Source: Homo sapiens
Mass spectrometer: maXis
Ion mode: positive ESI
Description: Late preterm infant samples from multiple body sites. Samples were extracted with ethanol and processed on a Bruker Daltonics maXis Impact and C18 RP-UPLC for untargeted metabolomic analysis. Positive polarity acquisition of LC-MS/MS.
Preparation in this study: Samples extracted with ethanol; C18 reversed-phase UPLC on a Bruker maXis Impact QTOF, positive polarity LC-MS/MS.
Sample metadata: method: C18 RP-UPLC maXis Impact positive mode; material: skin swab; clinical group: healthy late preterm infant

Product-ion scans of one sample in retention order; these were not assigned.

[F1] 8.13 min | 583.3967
583.397 [100]
581.394 [3]
580.384 [2]
567.447 [2]
558.020 [2]
483.372 [4]
337.107 [3]
268.162 [2]
267.155 [4]
133.087 [4]

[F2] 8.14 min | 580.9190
579.359 [100]
337.118 [79]
267.156 [84]
89.062 [66]

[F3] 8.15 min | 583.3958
583.396 [100]
581.362 [3]
580.681 [2]
580.392 [3]
483.367 [2]
389.255 [2]
267.159 [2]
133.088 [2]

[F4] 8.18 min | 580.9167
579.364 [9]
449.196 [11]
393.135 [9]
319.059 [16]
262.998 [100]
244.986 [20]
237.054 [11]
235.002 [39]
199.001 [13]
180.990 [41]

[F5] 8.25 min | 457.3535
457.356 [100]
455.326 [5]
199.024 [16]
171.027 [6]
149.063 [6]
127.041 [7]
121.104 [5]

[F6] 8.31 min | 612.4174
612.416 [100]
610.362 [3]
609.907 [6]
609.385 [3]
337.111 [4]
317.174 [7]

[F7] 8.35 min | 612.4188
612.417 [100]
609.404 [3]
609.343 [2]
447.293 [2]
343.165 [1]
337.105 [2]
317.176 [4]
315.103 [3]
269.135 [2]
180.987 [1]

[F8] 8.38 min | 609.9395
607.379 [76]
447.302 [69]
337.105 [100]
117.097 [68]

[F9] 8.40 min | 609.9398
607.431 [100]
447.294 [54]

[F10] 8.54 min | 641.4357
641.436 [100]
639.386 [4]
337.106 [4]
326.207 [4]
325.202 [8]

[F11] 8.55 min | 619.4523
558.016 [30]
541.009 [8]
540.009 [100]
477.991 [34]
475.996 [21]
455.990 [17]
415.974 [15]
413.979 [11]
393.974 [14]
331.955 [11]

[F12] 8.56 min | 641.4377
641.437 [100]
639.899 [1]
639.394 [3]
337.107 [4]
326.205 [1]
325.196 [5]
175.132 [1]
117.093 [1]

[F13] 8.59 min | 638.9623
637.439 [47]
637.371 [34]
635.442 [44]
505.338 [35]
389.249 [30]
337.108 [60]
325.198 [100]
309.285 [32]
117.092 [62]

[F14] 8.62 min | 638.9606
637.425 [49]
637.368 [29]
635.449 [46]
563.374 [31]
505.334 [27]
389.254 [27]
337.105 [66]
325.201 [100]
117.091 [47]

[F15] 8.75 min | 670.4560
670.458 [100]
667.507 [3]
667.407 [5]
337.111 [2]
117.093 [3]

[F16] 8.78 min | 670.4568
670.458 [100]
668.402 [1]
667.515 [2]
667.420 [3]
389.245 [1]
365.138 [2]
331.203 [1]
233.176 [1]
186.121 [1]
175.137 [1]

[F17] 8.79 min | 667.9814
665.443 [88]
665.400 [44]
664.479 [100]
505.341 [55]
447.298 [70]
389.257 [58]
365.139 [56]
233.178 [43]
175.131 [56]
99.082 [50]

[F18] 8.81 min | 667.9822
665.474 [81]
664.469 [54]
564.383 [87]
505.339 [95]
447.299 [55]
389.248 [74]
371.240 [61]
331.211 [51]
117.093 [100]
99.083 [95]

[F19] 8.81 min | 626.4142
626.414 [21]
624.035 [25]
623.379 [3]
623.035 [100]
622.032 [4]
559.026 [4]
541.009 [8]
540.007 [4]
478.996 [4]
394.972 [3]

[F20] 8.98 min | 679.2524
677.414 [2]
366.141 [21]
365.137 [100]
338.111 [10]
337.106 [54]
233.175 [4]
175.130 [3]
157.121 [3]
117.092 [4]
108.087 [6]

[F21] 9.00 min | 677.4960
366.142 [17]
365.137 [100]
338.110 [8]
337.106 [54]
233.176 [4]
175.134 [6]
157.124 [3]
117.092 [8]
115.076 [3]
108.087 [6]

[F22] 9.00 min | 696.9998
695.460 [55]
679.469 [52]
563.371 [48]
505.343 [42]
447.292 [92]
389.252 [65]
337.106 [100]
215.149 [42]
175.132 [51]
117.088 [66]

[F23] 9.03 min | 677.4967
366.141 [19]
365.137 [100]
338.108 [8]
337.106 [60]
175.134 [6]
157.124 [5]
137.107 [5]
117.092 [8]
115.076 [5]
108.087 [10]

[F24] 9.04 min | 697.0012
695.457 [36]
665.608 [48]
621.423 [44]
563.380 [38]
505.341 [45]
447.290 [57]
401.352 [51]
389.248 [31]
384.330 [100]
117.091 [39]

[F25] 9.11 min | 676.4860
645.632 [9]
381.389 [7]
366.142 [13]
365.138 [100]
364.359 [3]
338.110 [8]
337.107 [59]
117.093 [6]
108.089 [4]
87.045 [4]

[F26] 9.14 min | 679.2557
677.441 [4]
663.640 [3]
646.633 [4]
645.629 [14]
381.388 [13]
367.144 [3]
366.139 [24]
365.137 [100]
338.110 [7]
337.106 [48]

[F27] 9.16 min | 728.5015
728.500 [100]
726.490 [1]
725.480 [1]
724.978 [2]
680.469 [1]
563.378 [1]
505.341 [2]
447.293 [2]
337.104 [1]
117.094 [1]

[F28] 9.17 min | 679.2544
677.417 [5]
646.636 [4]
645.631 [10]
381.384 [13]
367.141 [2]
366.139 [22]
365.138 [100]
364.361 [3]
338.109 [8]
337.106 [49]

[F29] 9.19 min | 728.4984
728.500 [100]
679.464 [1]
621.424 [1]
563.379 [1]
505.339 [2]
447.291 [1]
389.255 [1]
331.217 [1]
175.137 [1]
117.092 [1]

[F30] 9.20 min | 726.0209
724.462 [46]
723.600 [76]
723.400 [77]
621.420 [78]
563.377 [72]
505.333 [66]
447.293 [100]
389.251 [64]
331.213 [60]
117.090 [100]

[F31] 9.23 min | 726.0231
723.597 [45]
723.397 [52]
679.463 [29]
621.420 [39]
563.381 [41]
505.335 [44]
447.295 [81]
389.249 [38]
337.104 [100]
157.105 [35]

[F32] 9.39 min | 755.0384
737.500 [52]
621.425 [54]
563.380 [100]
505.343 [83]
447.294 [90]
389.253 [82]
331.211 [73]
175.137 [47]
157.107 [35]
117.093 [69]

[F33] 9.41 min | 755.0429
737.502 [84]
621.416 [47]
564.384 [48]
563.377 [100]
505.337 [54]
447.295 [60]
389.251 [71]
233.173 [56]
175.139 [46]
157.104 [48]

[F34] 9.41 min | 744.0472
737.505 [38]
679.459 [60]
621.418 [60]
563.378 [74]
505.333 [78]
447.296 [100]
389.252 [79]
313.199 [40]
175.135 [68]
117.093 [75]

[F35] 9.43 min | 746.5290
737.505 [46]
679.459 [56]
621.423 [64]
563.379 [83]
505.338 [99]
447.295 [100]
389.254 [96]
175.134 [68]
117.092 [87]
115.076 [63]

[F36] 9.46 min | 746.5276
679.465 [46]
621.420 [70]
563.377 [61]
506.340 [36]
505.338 [73]
447.292 [100]
389.252 [87]
175.134 [57]
117.092 [80]
115.077 [38]

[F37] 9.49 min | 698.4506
698.454 [100]
675.451 [4]
412.724 [4]
384.326 [6]
87.043 [5]

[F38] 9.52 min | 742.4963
742.500 [100]
679.455 [9]
621.424 [8]
563.382 [10]
505.334 [11]
447.299 [11]
445.282 [7]
389.255 [12]
117.093 [9]
115.074 [14]

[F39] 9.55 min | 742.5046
742.495 [100]
737.512 [5]
447.299 [5]
389.253 [8]
337.100 [5]
233.173 [6]
175.132 [5]
156.099 [5]
115.077 [6]

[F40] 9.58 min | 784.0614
737.505 [55]
679.461 [70]
621.423 [84]
563.379 [90]
505.340 [76]
447.295 [80]
389.256 [100]
233.176 [55]
186.124 [56]
175.134 [56]

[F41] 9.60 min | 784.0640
679.465 [58]
621.419 [75]
563.377 [100]
505.332 [64]
448.299 [59]
447.296 [98]
389.251 [83]
186.124 [56]
157.106 [76]
117.094 [68]

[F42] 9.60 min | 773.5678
737.506 [42]
679.462 [58]
621.418 [69]
563.380 [86]
505.336 [99]
447.294 [100]
389.251 [90]
331.210 [44]
175.133 [56]
117.091 [80]

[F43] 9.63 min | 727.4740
727.474 [100]
725.452 [5]
704.969 [7]
117.092 [4]

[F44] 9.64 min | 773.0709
737.505 [51]
679.461 [74]
621.421 [60]
563.377 [84]
505.335 [100]
447.294 [99]
389.252 [79]
175.133 [52]
117.093 [73]
115.076 [50]

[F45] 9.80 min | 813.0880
679.455 [39]
621.420 [74]
563.382 [43]
505.334 [86]
447.300 [63]
389.252 [77]
337.106 [81]
186.123 [62]
175.134 [67]
117.093 [100]

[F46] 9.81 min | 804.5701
737.503 [48]
679.464 [64]
621.421 [79]
563.378 [75]
505.335 [78]
447.295 [100]
389.251 [69]
175.134 [74]
157.122 [41]
117.091 [78]

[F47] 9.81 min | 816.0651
816.063 [100]
814.555 [17]
795.543 [1]
679.467 [1]
621.425 [2]
563.375 [1]
505.332 [2]
447.295 [1]
389.250 [1]
337.108 [1]

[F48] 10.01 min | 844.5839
844.583 [100]
737.506 [2]
680.468 [1]
621.412 [1]
563.380 [2]
506.343 [1]
389.248 [2]
337.101 [2]
175.133 [2]
117.094 [2]

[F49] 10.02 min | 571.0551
571.053 [100]
249.065 [4]
204.094 [4]
203.097 [4]
174.080 [3]
155.078 [3]

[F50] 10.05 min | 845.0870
845.086 [100]
843.575 [11]
621.416 [3]
563.371 [2]
447.298 [2]
337.107 [2]
215.143 [2]
186.127 [2]
175.134 [1]
157.104 [1]

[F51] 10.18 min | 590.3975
590.400 [100]
559.021 [2]
481.233 [2]
261.129 [2]
117.090 [2]

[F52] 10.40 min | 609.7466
609.747 [100]
563.370 [2]
505.330 [2]
438.284 [2]
380.246 [2]
371.243 [1]
313.196 [2]
233.116 [1]
232.113 [1]
155.075 [2]

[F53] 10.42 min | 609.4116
609.413 [100]
563.380 [2]
505.336 [2]
467.309 [1]
447.298 [4]
438.293 [1]
409.272 [1]
261.134 [2]
203.095 [2]
117.092 [1]

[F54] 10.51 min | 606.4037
505.335 [48]
409.260 [50]
262.134 [44]
261.135 [43]
232.114 [100]
203.092 [56]
175.134 [63]
174.073 [83]
155.080 [78]
117.091 [48]

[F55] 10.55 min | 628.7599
628.759 [100]
513.255 [4]
447.298 [5]
409.765 [4]
286.880 [5]

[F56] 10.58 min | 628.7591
628.761 [100]
563.378 [2]
505.347 [2]
389.251 [2]
380.241 [2]
286.883 [3]
261.136 [2]
233.111 [2]
155.079 [2]
117.092 [3]

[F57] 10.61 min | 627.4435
625.038 [25]
624.383 [8]
624.036 [100]
563.378 [10]
542.010 [11]
505.333 [10]
447.291 [9]
249.065 [7]
203.095 [7]
155.079 [7]

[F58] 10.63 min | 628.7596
628.759 [100]
621.421 [2]
563.381 [2]
505.334 [3]
467.311 [2]
447.293 [2]
438.284 [2]
389.250 [2]
232.112 [2]
174.075 [2]

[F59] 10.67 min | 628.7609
628.760 [100]
563.376 [2]
525.349 [2]
505.335 [2]
447.296 [3]
409.265 [3]
389.254 [3]
380.240 [2]
313.204 [2]
174.072 [3]

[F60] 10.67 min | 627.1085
625.036 [11]
624.035 [100]
623.033 [8]
563.377 [6]
542.011 [6]
447.292 [10]
389.254 [9]
232.114 [7]
203.092 [9]
174.071 [7]

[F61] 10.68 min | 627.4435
625.036 [14]
624.033 [100]
621.422 [11]
505.335 [10]
447.293 [10]
409.266 [8]
261.135 [8]
232.116 [14]
203.092 [16]
174.072 [10]

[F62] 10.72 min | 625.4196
623.033 [26]
622.030 [100]
558.019 [4]
541.010 [2]
540.007 [12]
477.990 [4]
475.994 [3]
455.988 [2]
393.971 [2]

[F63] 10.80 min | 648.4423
648.442 [100]
563.379 [3]
447.297 [2]
438.793 [2]
409.267 [3]
380.249 [5]
338.108 [6]
337.105 [62]

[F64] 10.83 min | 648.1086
648.108 [100]
622.418 [2]
621.421 [2]
563.376 [2]
505.340 [5]
496.839 [2]
467.311 [2]
447.296 [6]
338.110 [3]
337.105 [23]

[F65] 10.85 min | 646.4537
621.424 [37]
563.378 [29]
505.337 [29]
467.309 [25]
447.299 [42]
409.271 [37]
389.253 [36]
380.244 [31]
337.106 [100]
232.111 [29]

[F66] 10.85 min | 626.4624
624.378 [2]
624.034 [29]
623.383 [3]
623.032 [100]
622.026 [4]
559.019 [4]
541.012 [10]
540.007 [2]
478.991 [4]
117.091 [4]

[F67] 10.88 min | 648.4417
648.442 [100]
621.419 [2]
563.376 [3]
505.332 [3]
496.335 [2]
438.284 [4]
409.267 [2]
389.251 [2]
380.247 [2]
337.104 [11]

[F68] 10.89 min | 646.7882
621.420 [35]
563.381 [40]
505.335 [42]
467.311 [37]
447.296 [60]
438.286 [49]
389.255 [27]
380.245 [39]
337.105 [100]
117.091 [32]

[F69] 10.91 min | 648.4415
648.442 [100]
621.420 [3]
563.377 [3]
505.335 [2]
467.313 [2]
447.294 [3]
438.289 [2]
409.272 [2]
389.249 [3]
337.105 [12]

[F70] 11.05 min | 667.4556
667.455 [100]
621.409 [4]
563.375 [3]
554.873 [3]
505.340 [3]
447.296 [4]
438.295 [4]
409.267 [9]
389.247 [3]
207.014 [3]

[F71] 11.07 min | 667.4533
667.454 [100]
621.422 [6]
563.380 [4]
525.349 [4]
506.336 [4]
505.325 [3]
496.338 [4]
447.287 [4]
438.290 [4]
389.252 [3]

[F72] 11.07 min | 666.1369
621.415 [72]
563.379 [48]
525.848 [48]
505.343 [48]
496.330 [49]
447.297 [55]
438.283 [60]
409.270 [89]
389.251 [56]
117.092 [100]

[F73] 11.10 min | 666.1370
621.414 [49]
563.381 [52]
505.334 [82]
467.309 [52]
447.297 [100]
438.287 [97]
409.268 [75]
389.252 [78]
380.243 [52]
371.243 [51]

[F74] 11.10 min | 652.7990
649.449 [9]
649.111 [13]
505.331 [9]
447.297 [8]
338.110 [16]
337.104 [100]
157.121 [10]
137.109 [10]
117.090 [12]
108.087 [12]

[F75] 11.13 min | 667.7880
667.789 [100]
621.418 [3]
563.375 [4]
505.339 [3]
496.328 [3]
467.311 [4]
447.296 [4]
409.772 [3]
409.268 [4]
389.250 [3]

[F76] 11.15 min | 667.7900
667.789 [100]
621.419 [3]
563.379 [3]
505.335 [4]
496.331 [3]
447.292 [4]
438.795 [4]
438.290 [5]
409.267 [4]
380.246 [3]

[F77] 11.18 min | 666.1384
621.419 [85]
563.380 [70]
505.336 [73]
496.330 [46]
467.310 [60]
447.294 [78]
438.288 [100]
409.270 [78]
389.253 [85]
380.247 [80]

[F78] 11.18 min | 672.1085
669.938 [8]
669.468 [10]
669.127 [25]
668.793 [68]
668.456 [100]
668.119 [17]
621.424 [10]
286.885 [10]
268.874 [8]
174.075 [8]

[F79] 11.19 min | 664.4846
621.415 [72]
563.378 [75]
505.335 [84]
467.308 [55]
447.296 [91]
438.786 [56]
438.289 [57]
409.271 [84]
389.254 [100]
117.091 [64]

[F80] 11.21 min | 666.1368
621.418 [76]
563.378 [72]
505.339 [53]
467.308 [78]
447.292 [95]
438.290 [100]
409.269 [63]
389.252 [56]
380.250 [72]
351.225 [60]

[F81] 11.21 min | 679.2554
677.415 [12]
677.129 [6]
367.144 [5]
366.138 [24]
365.136 [100]
338.103 [10]
337.103 [35]
290.877 [4]
288.874 [6]
270.863 [5]

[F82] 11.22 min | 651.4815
648.441 [19]
648.103 [11]
505.335 [15]
338.114 [20]
337.105 [100]
175.137 [13]
166.129 [14]
157.122 [11]
137.107 [17]
108.087 [24]

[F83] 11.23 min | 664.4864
621.423 [86]
505.334 [70]
496.330 [73]
467.310 [100]
447.294 [87]
438.289 [95]
409.767 [61]
409.267 [92]
389.252 [64]
380.244 [88]

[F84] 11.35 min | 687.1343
687.139 [100]
621.416 [6]
563.381 [6]
505.332 [5]
496.327 [4]
467.312 [7]
447.294 [5]
409.270 [6]
389.253 [5]
380.249 [4]

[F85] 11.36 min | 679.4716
677.450 [12]
677.413 [14]
496.334 [12]
467.306 [13]
447.293 [17]
438.288 [12]
380.247 [15]
366.140 [21]
365.136 [100]
337.106 [59]

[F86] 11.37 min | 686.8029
686.802 [100]
679.461 [4]
621.418 [3]
563.374 [5]
554.372 [3]
505.335 [4]
496.328 [4]
447.295 [6]
409.268 [5]
380.247 [4]

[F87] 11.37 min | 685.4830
680.460 [66]
679.466 [83]
621.421 [92]
496.331 [62]
467.308 [100]
447.289 [99]
438.291 [95]
389.249 [82]
233.174 [62]
117.092 [59]

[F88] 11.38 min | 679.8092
677.416 [19]
496.328 [11]
467.308 [19]
447.296 [16]
438.285 [17]
409.269 [15]
380.248 [12]
366.140 [22]
365.137 [100]
337.104 [45]

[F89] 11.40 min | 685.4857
679.461 [59]
621.417 [63]
563.379 [56]
496.334 [63]
467.311 [50]
447.291 [63]
438.791 [43]
438.286 [67]
409.269 [100]
117.091 [43]

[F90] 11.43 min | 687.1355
687.137 [100]
679.462 [6]
621.415 [4]
563.373 [4]
496.332 [5]
467.810 [4]
447.293 [5]
438.290 [4]
409.267 [4]
389.250 [5]

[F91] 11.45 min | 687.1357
687.136 [100]
679.462 [5]
621.417 [4]
505.330 [4]
496.329 [4]
467.310 [5]
447.293 [4]
438.287 [6]
409.266 [4]
389.254 [4]

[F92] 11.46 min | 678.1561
563.373 [21]
496.328 [26]
467.306 [19]
447.288 [25]
438.287 [23]
409.267 [26]
389.251 [24]
366.139 [20]
365.138 [100]
337.105 [43]

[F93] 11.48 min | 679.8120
496.330 [38]
467.313 [38]
447.290 [30]
438.290 [23]
409.263 [22]
389.255 [34]
380.245 [23]
366.141 [31]
365.137 [100]
337.104 [45]

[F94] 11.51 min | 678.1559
496.327 [20]
467.308 [22]
447.295 [16]
438.288 [21]
409.266 [23]
389.254 [20]
380.244 [17]
366.140 [21]
365.136 [100]
337.104 [42]

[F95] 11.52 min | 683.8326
621.417 [47]
554.370 [47]
505.332 [45]
496.331 [50]
467.313 [54]
447.294 [81]
438.291 [79]
409.266 [100]
389.254 [72]
117.091 [44]

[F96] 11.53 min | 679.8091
496.331 [21]
467.309 [31]
447.293 [24]
438.291 [25]
409.267 [23]
389.254 [21]
366.141 [20]
365.136 [100]
337.107 [39]
117.091 [19]

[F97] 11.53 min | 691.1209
688.468 [10]
688.137 [40]
687.803 [80]
687.471 [100]
687.379 [3]
687.137 [20]
621.420 [3]
481.232 [2]
365.147 [2]
174.073 [3]

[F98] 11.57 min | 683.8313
679.460 [77]
621.421 [68]
505.332 [91]
496.331 [100]
467.314 [82]
447.292 [83]
438.288 [74]
409.263 [92]
389.250 [61]
380.248 [89]

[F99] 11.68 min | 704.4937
679.466 [27]
554.372 [20]
505.333 [31]
467.312 [36]
447.294 [29]
438.286 [42]
409.266 [43]
389.247 [22]
371.241 [25]
365.136 [100]

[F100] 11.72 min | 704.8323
621.415 [39]
563.372 [30]
505.335 [39]
496.325 [33]
467.307 [59]
447.294 [31]
438.288 [39]
409.269 [37]
380.247 [33]
365.134 [100]

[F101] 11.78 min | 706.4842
706.484 [100]
679.456 [4]
621.416 [5]
505.335 [4]
467.311 [5]
447.296 [5]
438.290 [6]
409.266 [5]
389.249 [4]
365.135 [7]

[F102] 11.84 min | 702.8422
679.467 [78]
621.417 [65]
525.350 [65]
496.332 [80]
467.307 [93]
447.293 [89]
438.290 [100]
409.769 [65]
409.271 [72]
365.136 [71]

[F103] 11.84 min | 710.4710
708.153 [2]
707.823 [12]
707.485 [37]
707.153 [61]
706.819 [100]
706.725 [2]
706.482 [15]
366.140 [4]
365.137 [18]

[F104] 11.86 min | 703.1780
679.465 [84]
496.330 [58]
467.310 [100]
447.294 [74]
438.789 [55]
438.286 [99]
409.267 [81]
389.252 [60]
380.245 [70]
365.137 [79]

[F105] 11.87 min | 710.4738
708.151 [2]
707.826 [7]
707.487 [30]
707.153 [62]
706.818 [100]
706.485 [17]
679.458 [2]
366.138 [5]
365.138 [22]

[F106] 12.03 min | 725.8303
725.829 [100]
621.418 [4]
563.376 [3]
525.850 [5]
496.332 [4]
467.312 [4]
389.253 [4]
380.242 [4]

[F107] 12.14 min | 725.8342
725.829 [100]
679.472 [1]
563.374 [1]
525.345 [2]
496.837 [1]
496.326 [1]
447.292 [2]
438.284 [1]
409.268 [1]
389.250 [2]

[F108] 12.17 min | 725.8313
725.831 [100]
706.147 [4]
388.858 [4]
320.864 [5]
262.911 [2]
252.876 [5]
247.829 [3]
226.949 [7]
184.890 [4]
158.961 [4]

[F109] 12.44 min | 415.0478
284.033 [6]
283.025 [27]
265.016 [6]
239.000 [21]
230.995 [6]
212.985 [11]
150.985 [12]
150.064 [7]
149.060 [100]
105.034 [25]
